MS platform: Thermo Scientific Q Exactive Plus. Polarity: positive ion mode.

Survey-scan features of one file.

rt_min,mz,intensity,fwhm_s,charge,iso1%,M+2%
11.27,334.2739,3.4e6,3,1,21,-
11.27,528.3125,1.8e6,5,3,87,-
11.27,564.3593,1.5e6,3,-,-,-
11.27,564.1923,1.4e6,3,3,63,-
11.27,581.3389,1.2e6,3,3,89,-
11.27,575.6636,1.1e6,3,3,82,-
11.27,569.9881,1.0e6,3,3,73,-
11.27,564.0252,9.0e5,3,2,97,-
11.27,561.3546,6.9e5,2,-,-,-
11.27,522.6377,6.3e5,4,3,87,-
11.27,547.1646,6.1e5,3,-,-,-
11.27,550.0015,6.0e5,3,3,51,-
11.27,517.2964,5.5e5,4,-,-,-
11.27,552.8410,5.4e5,2,-,-,-
11.27,503.6219,5.0e5,5,3,77,-
11.28,442.3370,2.4e6,10,1,23,-
11.28,424.3053,2.2e6,3,-,-,-
11.28,571.5298,1.9e6,3,3,60,-
11.28,425.3101,1.4e6,9,-,-,-
11.28,571.3624,1.1e6,3,3,168,-
11.28,568.6922,5.8e5,3,-,-,-
11.28,658.6091,4.4e5,3,-,-,-
11.29,601.6896,3.7e6,4,3,86,-
11.29,408.3105,2.2e6,4,1,25,-
11.29,524.3211,2.0e6,3,-,-,-
11.29,578.8676,1.7e6,3,-,-,-
11.29,543.3221,1.6e6,4,-,-,-
11.29,586.3723,1.6e6,2,-,-,-
11.29,371.2578,1.6e6,4,1,24,-
11.29,586.2051,1.5e6,2,-,-,-
11.29,596.0142,1.3e6,3,3,83,-
11.29,590.3389,1.1e6,3,3,98,-
11.29,578.7000,1.0e6,3,3,146,-
11.29,584.6632,9.5e5,3,3,90,-
11.29,586.0379,9.2e5,2,-,-,-
11.29,576.0297,8.6e5,3,-,-,-
11.29,531.6373,7.8e5,4,3,74,-
11.29,561.8403,7.8e5,2,-,-,-
11.29,537.3131,7.0e5,4,3,78,-
11.29,543.6564,6.6e5,3,-,-,-
11.29,576.9989,6.3e5,5,3,97,-
11.29,691.0343,6.2e5,3,-,-,-
11.29,525.9616,5.9e5,4,-,-,-
11.29,564.8447,5.9e5,2,-,-,-
11.29,507.2807,5.8e5,4,-,-,-
11.29,564.6770,5.7e5,3,3,64,-
11.29,518.2975,5.4e5,5,3,91,-
11.29,567.6842,5.3e5,3,-,-,-
11.29,583.5349,5.2e5,3,-,-,-
11.29,107.0489,4.6e5,3,-,-,-
11.29,575.1882,4.6e5,2,-,-,-
11.31,616.3646,2.9e6,4,3,98,-
11.31,348.2742,1.5e6,4,1,18,-
11.31,593.7098,1.3e6,3,-,-,-
11.31,682.3634,1.2e6,3,-,-,-
11.31,593.5425,1.2e6,3,-,-,-
11.31,605.0141,1.2e6,4,3,84,-
11.31,610.6894,1.1e6,4,3,93,-
11.31,599.3381,8.6e5,4,3,95,-
11.31,357.2785,7.8e5,2,-,-,-
11.31,551.9883,7.7e5,4,3,90,-
11.31,576.5149,6.8e5,2,-,-,-
11.31,558.3317,6.7e5,3,-,-,-
11.31,572.1825,6.6e5,3,-,-,-
11.31,320.2946,6.5e5,4,-,-,-
11.31,590.7045,5.8e5,2,-,-,-
11.31,532.9728,5.7e5,6,-,-,-
11.31,590.8725,4.5e5,2,-,-,-
11.32,557.6634,1.7e6,4,-,-,-
11.32,601.0476,1.3e6,3,-,-,-
11.32,600.8805,1.2e6,3,-,-,-
11.32,608.2183,1.2e6,3,-,-,-
11.32,608.0509,8.3e5,4,3,134,-
11.32,546.6472,6.7e5,4,-,-,-
11.32,600.7131,6.4e5,3,-,-,-
11.32,456.3163,5.3e5,10,-,-,-
11.32,295.2267,5.2e5,6,-,-,-
11.33,426.3211,3.0e6,3,1,26,-
11.33,631.0401,2.9e6,3,3,91,-
11.33,374.2769,2.1e6,3,-,-,-
11.33,572.3386,1.7e6,4,-,-,-
11.33,615.5559,1.3e6,3,-,-,-
11.33,625.3649,9.8e5,3,3,92,-
11.33,614.0141,8.5e5,3,3,90,-
11.33,619.6894,8.1e5,3,3,96,-
11.33,403.1020,7.7e5,3,-,-,-
11.33,615.3887,6.8e5,2,-,-,-
11.33,623.2295,6.1e5,3,-,-,-
11.33,195.1378,4.5e5,6,-,-,-
11.35,645.7157,2.8e6,3,3,91,-
11.35,405.2632,2.0e6,3,1,29,-
11.35,622.8937,1.3e6,4,-,-,-
11.35,350.2324,1.3e6,3,-,-,-
11.35,640.0406,1.1e6,3,3,76,-
11.35,630.3985,1.0e6,2,-,-,-
11.35,630.2311,9.5e5,2,3,71,-
11.35,634.3648,8.3e5,4,3,100,-
11.35,628.6896,8.1e5,3,3,80,-
11.35,561.3229,6.2e5,4,-,-,-
11.35,422.2895,5.8e5,3,-,-,-
11.35,547.6478,5.4e5,6,3,91,-
11.36,660.3909,2.3e6,4,3,98,-
11.36,637.7363,7.0e5,3,-,-,-
11.36,555.4970,6.9e5,2,-,-,-
11.36,562.3236,6.7e5,5,3,67,-
11.36,351.2374,5.6e5,6,-,-,-
11.36,644.9066,5.6e5,2,-,-,-
11.36,637.9034,5.5e5,2,-,-,-
11.37,368.2641,9.4e5,7,1,17,-
11.37,726.3896,8.4e5,4,-,-,-
11.37,649.0400,8.3e5,3,3,66,-
11.37,561.7865,8.1e5,2,-,-,-
11.37,568.0755,7.7e5,2,-,-,-
11.37,654.7157,7.2e5,3,3,108,-
11.37,574.3654,6.5e5,3,-,-,-
11.37,567.9323,6.1e5,2,-,-,-
11.37,643.3641,5.4e5,3,3,119,-
11.37,565.6458,4.6e5,3,-,-,-
11.39,675.0665,2.2e6,3,3,106,-
11.39,669.3907,8.1e5,3,3,92,-
11.39,580.6556,7.3e5,4,-,-,-
11.39,574.2219,6.8e5,3,-,-,-
11.39,663.7157,6.8e5,3,3,89,-
11.39,635.7000,6.5e5,8,3,96,-
11.39,658.0404,6.5e5,3,3,115,-
11.39,418.1891,4.6e5,6,-,-,-
11.40,689.7419,2.2e6,3,3,107,-
11.40,522.3421,9.5e5,4,-,-,-
11.40,591.6742,8.2e5,10,3,73,-
11.40,599.6696,7.5e5,3,-,-,-
11.40,684.4010,7.0e5,3,-,-,-
11.40,650.3751,6.7e5,7,3,103,-
11.40,586.9440,6.0e5,4,-,-,-
11.40,586.8004,5.6e5,5,-,-,-
11.40,678.3909,5.4e5,3,3,106,-
11.40,672.7153,5.0e5,3,3,89,-
11.41,469.1102,3.6e6,3,1,22,-
11.41,607.3122,2.4e6,3,1,33,-
11.41,704.4176,2.3e6,3,3,99,-
11.41,237.0756,1.1e6,4,-,-,-
11.41,606.3496,9.2e5,3,3,70,-
11.41,304.1600,8.2e5,4,-,-,-
11.41,624.6822,6.7e5,5,-,-,-
11.41,320.2947,6.6e5,4,-,-,-
11.41,665.0506,6.5e5,8,3,96,-
11.41,442.3161,6.3e5,4,-,-,-
11.41,488.7957,6.2e5,3,2,65,-
11.41,698.7417,6.1e5,3,3,100,-
11.41,489.0466,5.9e5,3,-,-,-
11.41,693.0668,5.7e5,2,3,97,-
11.41,385.0910,5.6e5,3,-,-,-
11.41,618.3914,4.8e5,5,-,-,-
11.41,618.6776,4.4e5,4,-,-,-
11.43,719.0929,1.5e6,3,3,103,-
11.43,770.4160,9.0e5,3,-,-,-
11.43,531.3095,7.4e5,6,-,-,-
11.43,621.0248,7.3e5,8,3,90,-
11.43,679.7261,6.0e5,6,1,23,-
11.43,527.0528,5.7e5,6,-,-,-
11.43,544.5800,4.9e5,3,-,-,-
11.44,565.8412,1.9e6,6,2,72,-
11.44,554.8349,1.8e6,7,1,17,-
11.44,733.7681,1.0e6,3,3,106,-
11.44,511.0596,1.0e6,4,-,-,-
11.44,499.8024,8.0e5,4,2,69,-
11.44,500.0536,7.5e5,3,-,-,-
11.44,542.3155,6.5e5,6,-,-,-
11.44,555.5870,6.1e5,6,-,-,-
11.44,694.4013,5.1e5,7,3,106,-
11.44,549.3164,4.7e5,6,-,-,-
11.44,498.2900,4.6e5,4,-,-,-
11.45,577.0986,2.4e6,6,-,-,-
11.45,576.8478,2.0e6,6,2,66,-
11.45,510.3420,1.5e6,3,-,-,-
11.45,510.8088,9.8e5,3,2,56,-
11.45,748.4435,7.9e5,5,3,103,-
11.45,564.3290,6.8e5,6,-,-,-
11.45,559.8210,6.8e5,6,2,64,-
11.45,566.5934,6.4e5,6,-,-,-
11.45,564.0780,6.4e5,6,-,-,-
11.45,763.1186,6.2e5,4,3,119,-
11.45,549.0656,6.1e5,6,-,-,-
11.45,249.1849,5.2e5,5,-,-,-
11.45,709.0771,4.4e5,6,3,125,-
11.47,588.1050,2.6e6,6,-,-,-
11.47,587.8542,2.1e6,6,2,76,-
11.47,533.0724,1.6e6,4,-,-,-
11.47,532.8217,1.4e6,4,2,73,-
11.47,521.8152,1.2e6,4,2,60,-
11.47,522.0660,1.2e6,4,-,-,-
11.47,583.8486,7.9e5,6,-,-,-
11.47,572.8424,7.6e5,6,-,-,-
11.47,575.3357,7.5e5,7,-,-,-
11.47,588.6066,7.1e5,5,-,-,-
11.47,575.0845,7.0e5,5,2,65,-
11.47,528.8161,6.5e5,3,-,-,-
11.47,814.4416,6.4e5,3,-,-,-
11.47,577.5999,6.4e5,6,-,-,-
11.47,570.8275,6.3e5,5,-,-,-
11.47,579.5918,6.3e5,6,-,-,-
11.47,777.7940,5.1e5,3,3,110,-
11.47,517.5587,5.1e5,6,-,-,-
11.47,524.5594,4.8e5,6,-,-,-
11.47,520.3028,4.7e5,6,-,-,-
11.47,528.5650,4.7e5,6,2,80,-
11.47,520.0516,4.5e5,3,2,47,-
11.47,513.3016,4.4e5,7,-,-,-
11.48,610.1179,3.1e6,6,-,-,-
11.48,599.1114,3.1e6,6,-,-,-
11.48,598.8606,2.6e6,6,2,77,-
11.48,609.8670,2.3e6,6,2,93,-
11.48,543.8280,1.9e6,3,2,54,-
11.48,544.0787,1.9e6,3,-,-,-
11.48,610.6194,1.1e6,5,-,-,-
11.48,599.6129,1.1e6,5,-,-,-
11.48,592.8405,9.2e5,5,2,63,-
11.48,594.8547,8.9e5,6,-,-,-
11.48,586.3416,8.9e5,6,-,-,-
11.48,605.6104,8.8e5,5,2,74,-
11.48,605.8613,8.7e5,5,-,-,-
11.48,601.6049,8.3e5,6,-,-,-
11.48,586.0912,7.9e5,6,2,71,-
11.48,582.0847,7.8e5,6,2,48,-
11.48,535.5654,7.7e5,3,-,-,-
11.48,539.8225,7.6e5,3,2,39,-
11.48,597.3475,7.6e5,5,-,-,-
11.48,583.5975,6.7e5,6,-,-,-
11.48,581.8340,6.7e5,6,2,75,-
11.48,590.5983,6.7e5,5,-,-,-
11.48,680.0608,6.5e5,6,-,-,-
11.48,594.6040,6.1e5,6,2,88,-
11.48,597.0975,6.1e5,6,2,119,-
11.48,531.0585,6.1e5,3,1,37,-
11.48,535.3141,5.7e5,6,-,-,-
11.48,568.3335,5.6e5,6,2,71,-
11.48,526.8015,5.0e5,6,-,-,-
11.48,539.5714,5.0e5,6,2,106,-
11.48,590.3481,4.9e5,6,2,102,-
11.48,524.3079,4.8e5,3,-,-,-
11.48,516.0461,4.6e5,6,-,-,-
11.48,792.4693,4.5e5,3,3,147,-
11.48,533.5737,4.4e5,3,-,-,-
11.49,621.1244,2.9e6,5,-,-,-
11.49,632.1309,2.5e6,6,-,-,-
11.49,620.8736,2.3e6,5,2,87,-
11.49,566.0921,2.2e6,7,-,-,-
11.49,631.8800,2.2e6,5,2,78,-
11.49,555.0856,2.2e6,7,-,-,-
11.49,555.3364,1.3e6,6,-,-,-
11.49,593.0913,9.6e5,5,-,-,-
11.49,550.3396,9.5e5,3,-,-,-
11.49,608.3542,9.5e5,5,-,-,-
11.49,621.6258,9.2e5,6,-,-,-
11.49,561.8358,8.5e5,6,-,-,-
11.49,616.8683,7.6e5,6,-,-,-
11.49,616.6170,7.5e5,5,-,-,-
11.49,612.6113,7.3e5,5,-,-,-
11.49,553.3215,7.3e5,6,-,-,-
11.49,608.1037,7.3e5,5,2,90,-
11.49,557.3278,7.2e5,9,2,46,-
11.49,604.0981,7.2e5,5,-,-,-
11.49,550.8288,7.1e5,6,-,-,-
11.49,548.8145,6.8e5,6,-,-,-
11.49,550.5779,6.8e5,6,2,90,-
11.49,561.5846,6.7e5,6,2,70,-
11.49,612.3605,6.6e5,5,2,90,-
11.49,546.5721,6.5e5,3,-,-,-
11.49,537.8080,6.2e5,6,-,-,-
11.49,627.6235,6.1e5,5,2,90,-
11.49,619.1104,6.0e5,5,2,101,-
11.49,603.8465,5.9e5,6,2,106,-
11.49,538.0590,5.9e5,6,-,-,-
11.49,601.3536,5.5e5,11,2,98,-
11.49,542.0652,5.4e5,6,2,84,-
11.49,525.3100,5.2e5,6,-,-,-
11.49,546.3217,5.1e5,6,2,76,-
11.49,525.5607,4.8e5,3,-,-,-
11.51,643.1374,2.2e6,5,2,39,-
11.51,642.8865,1.8e6,5,2,85,-
11.51,438.2511,1.8e6,3,-,-,-
11.51,508.1805,1.8e6,3,-,-,-
11.51,491.1539,1.6e6,3,-,-,-
11.51,513.1359,1.5e6,3,-,-,-
11.51,332.2791,1.3e6,3,-,-,-
11.51,632.6322,9.2e5,5,-,-,-
11.51,638.8810,8.3e5,4,2,41,-
11.51,615.1045,7.5e5,4,-,-,-
11.51,571.0784,7.2e5,6,-,-,-
11.51,619.3615,7.1e5,6,-,-,-
11.51,627.8745,7.0e5,5,-,-,-
11.51,614.8536,6.9e5,4,2,81,-
11.51,630.3676,6.8e5,4,-,-,-
11.51,572.5911,6.8e5,6,-,-,-
11.51,553.0716,6.8e5,6,2,61,-
11.51,568.5856,6.6e5,6,-,-,-
11.51,625.8598,6.2e5,4,2,105,-
11.51,547.5735,6.0e5,3,-,-,-
11.51,602.6062,6.0e5,6,2,36,-
11.51,536.5672,5.9e5,4,-,-,-
11.51,630.1170,5.9e5,4,2,79,-
11.51,591.3525,5.9e5,11,-,-,-
11.51,626.1113,5.8e5,6,-,-,-
11.51,634.6244,5.8e5,5,-,-,-
11.51,547.3228,5.6e5,5,2,51,-
11.51,623.6178,5.5e5,5,-,-,-
11.51,638.6299,5.4e5,4,2,102,-
11.51,564.5795,4.6e5,5,-,-,-
11.51,623.8684,4.5e5,5,-,-,-
11.52,665.1504,2.2e6,4,2,40,-
11.52,654.1440,2.0e6,4,2,40,-
11.52,653.8931,1.6e6,4,2,94,-
11.52,664.8998,1.6e6,5,2,96,-
11.52,569.5868,7.0e5,5,-,-,-
11.52,641.3738,7.0e5,4,-,-,-
11.52,649.8873,7.0e5,4,-,-,-
11.52,558.5804,6.9e5,6,-,-,-
11.52,637.1173,6.9e5,5,-,-,-
11.52,416.2464,6.7e5,2,-,-,-
11.52,558.3293,6.4e5,6,2,57,-
11.52,571.3295,6.3e5,7,-,-,-
11.52,613.6132,6.1e5,5,-,-,-
11.52,660.8939,5.9e5,3,-,-,-
11.52,579.3403,5.8e5,5,-,-,-
11.52,645.6311,5.6e5,4,-,-,-
11.52,648.3746,5.6e5,3,-,-,-
11.52,652.3807,5.5e5,4,-,-,-
11.52,648.1239,5.5e5,3,-,-,-
11.52,584.0995,5.5e5,5,-,-,-
11.52,656.6373,5.3e5,3,-,-,-
11.52,649.6368,5.2e5,4,2,79,-
11.52,536.3132,5.1e5,7,2,59,-
11.52,636.8666,4.9e5,5,2,85,-
11.52,656.3871,4.6e5,4,2,80,-
11.52,660.6430,4.6e5,4,2,99,-
11.52,641.1234,4.4e5,6,2,84,-
11.53,460.2642,2.5e6,3,2,46,-
11.53,676.1571,1.7e6,4,2,43,-
11.53,687.1637,1.7e6,4,-,-,-
11.53,675.9061,1.3e6,4,2,102,-
11.53,698.1700,1.2e6,3,2,61,-
11.53,686.9126,1.1e6,4,2,121,-
11.53,697.9192,9.7e5,3,2,104,-
11.53,569.3359,8.4e5,6,2,47,-
11.53,580.3398,7.6e5,5,2,82,-
11.53,591.5998,7.1e5,6,2,38,-
11.53,440.3214,7.0e5,9,-,-,-
11.53,580.5933,6.5e5,6,-,-,-
11.53,303.1702,6.2e5,4,-,-,-
11.53,602.3555,6.1e5,6,2,91,-
11.53,646.6324,5.9e5,4,-,-,-
11.53,674.3931,5.6e5,4,-,-,-
11.53,687.6650,5.5e5,3,-,-,-
11.53,659.3811,4.8e5,2,-,-,-
11.53,646.3819,4.8e5,6,-,-,-
11.53,682.9069,4.6e5,3,-,-,-
11.53,663.1367,4.5e5,3,2,75,-
11.53,659.1304,4.4e5,3,-,-,-
11.55,466.3157,3.4e6,3,-,-,-
11.55,570.9485,1.1e6,5,-,-,-
11.55,709.1765,9.5e5,4,-,-,-
11.55,720.1831,8.2e5,3,-,-,-
11.55,571.1492,8.0e5,5,-,-,-
11.55,579.9544,8.0e5,4,-,-,-
11.55,709.4283,7.4e5,3,-,-,-
11.55,624.6196,7.1e5,4,2,52,-
11.55,570.7481,6.3e5,5,-,-,-
11.55,624.3665,5.5e5,8,2,82,-
11.55,405.2631,5.5e5,5,-,-,-
11.55,657.3882,5.3e5,6,2,70,-
11.55,566.1328,5.3e5,4,-,-,-
11.55,668.6458,5.1e5,4,-,-,-
11.55,571.3509,4.8e5,8,-,-,-
11.55,679.6523,4.4e5,4,-,-,-
11.56,482.2774,2.4e6,3,2,47,-
11.56,606.1692,1.2e6,4,-,-,-
11.56,579.7539,1.2e6,4,-,-,-
11.56,597.3647,1.1e6,4,-,-,-
11.56,614.9749,1.1e6,5,-,-,-
11.56,588.5591,1.0e6,5,-,-,-
11.56,562.1434,9.5e5,5,-,-,-
11.56,588.7596,9.0e5,5,-,-,-
11.56,597.5652,8.3e5,4,-,-,-
11.56,544.5325,8.2e5,3,-,-,-
11.56,597.1635,8.1e5,5,-,-,-
11.56,606.5722,7.1e5,3,-,-,-
11.56,605.9688,7.1e5,4,-,-,-
11.56,553.1370,7.0e5,4,-,-,-
11.56,731.1896,6.8e5,3,-,-,-
11.56,597.7668,6.6e5,3,-,-,-
11.56,544.7335,6.5e5,3,-,-,-
11.56,613.3623,6.2e5,7,2,59,-
11.56,561.9428,6.0e5,5,-,-,-
11.56,635.6262,5.7e5,5,-,-,-
11.56,742.1962,5.6e5,3,-,-,-
11.56,553.5385,5.3e5,5,-,-,-
11.56,719.9321,5.3e5,3,2,110,-
11.56,615.3776,5.1e5,8,-,-,-
11.56,753.2029,5.0e5,3,-,-,-
11.56,553.7396,4.9e5,2,-,-,-
11.56,585.1536,4.6e5,4,-,-,-
